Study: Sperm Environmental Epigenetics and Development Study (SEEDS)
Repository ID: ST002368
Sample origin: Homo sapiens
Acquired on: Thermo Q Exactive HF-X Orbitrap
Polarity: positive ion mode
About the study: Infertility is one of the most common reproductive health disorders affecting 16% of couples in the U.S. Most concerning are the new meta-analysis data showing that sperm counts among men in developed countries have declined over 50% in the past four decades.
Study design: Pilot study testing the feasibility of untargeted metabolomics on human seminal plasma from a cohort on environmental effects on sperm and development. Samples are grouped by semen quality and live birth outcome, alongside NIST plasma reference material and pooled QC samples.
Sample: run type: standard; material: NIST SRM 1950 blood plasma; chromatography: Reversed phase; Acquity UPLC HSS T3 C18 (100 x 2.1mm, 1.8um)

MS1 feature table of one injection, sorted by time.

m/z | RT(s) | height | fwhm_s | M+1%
156.102 | 294 | 1.6e5 | 39 | -
123.055 | 294 | 1.6e5 | 119 | -
153.066 | 294 | 1.6e5 | 63 | -
155.107 | 294 | 1.4e5 | 32 | -
72.044 | 294 | 1.3e5 | 6 | -
114.091 | 295 | 3.9e6 | 30 | -
163.981 | 295 | 1.7e5 | 29 | -
154.049 | 295 | 1.6e5 | 26 | -
168.063 | 295 | 1.5e5 | 38 | -
313.143 | 295 | 1.5e5 | 41 | -
116.984 | 297 | 5.1e5 | 11 | -
83.086 | 298 | 1.5e5 | 17 | -
75.100 | 298 | 1.2e5 | 9 | -
135.102 | 300 | 9.2e5 | 17 | -
143.070 | 300 | 2.1e5 | 34 | -
174.991 | 301 | 4.3e5 | 14 | -
127.050 | 301 | 3.7e5 | 611 | -
185.974 | 301 | 1.5e5 | 21 | -
213.001 | 301 | 1.3e5 | 8 | -
246.170 | 303 | 4.3e6 | 5 | 14
145.050 | 303 | 1.7e6 | 250 | -
123.044 | 303 | 7.5e5 | 34 | -
126.055 | 303 | 6.4e5 | 50 | -
195.063 | 303 | 5.0e5 | 34 | -
99.055 | 303 | 1.5e5 | 38 | -
139.050 | 303 | 1.5e5 | 21 | -
233.070 | 303 | 1.2e5 | 17 | -
166.985 | 305 | 6.9e6 | 21 | -
203.054 | 305 | 5.9e6 | 6 | -
185.115 | 305 | 3.3e5 | 9 | -
626.849 | 305 | 1.9e5 | 32 | -
229.105 | 305 | 1.8e5 | 11 | -
127.112 | 305 | 1.7e5 | 26 | -
193.002 | 305 | 1.5e5 | 14 | -
163.981 | 305 | 1.5e5 | 14 | -
153.055 | 305 | 1.4e5 | 20 | -
107.028 | 305 | 1.3e5 | 14 | -
127.087 | 305 | 1.3e5 | 12 | -
116.989 | 306 | 2.8e5 | 29 | -
205.016 | 306 | 1.6e5 | 24 | -
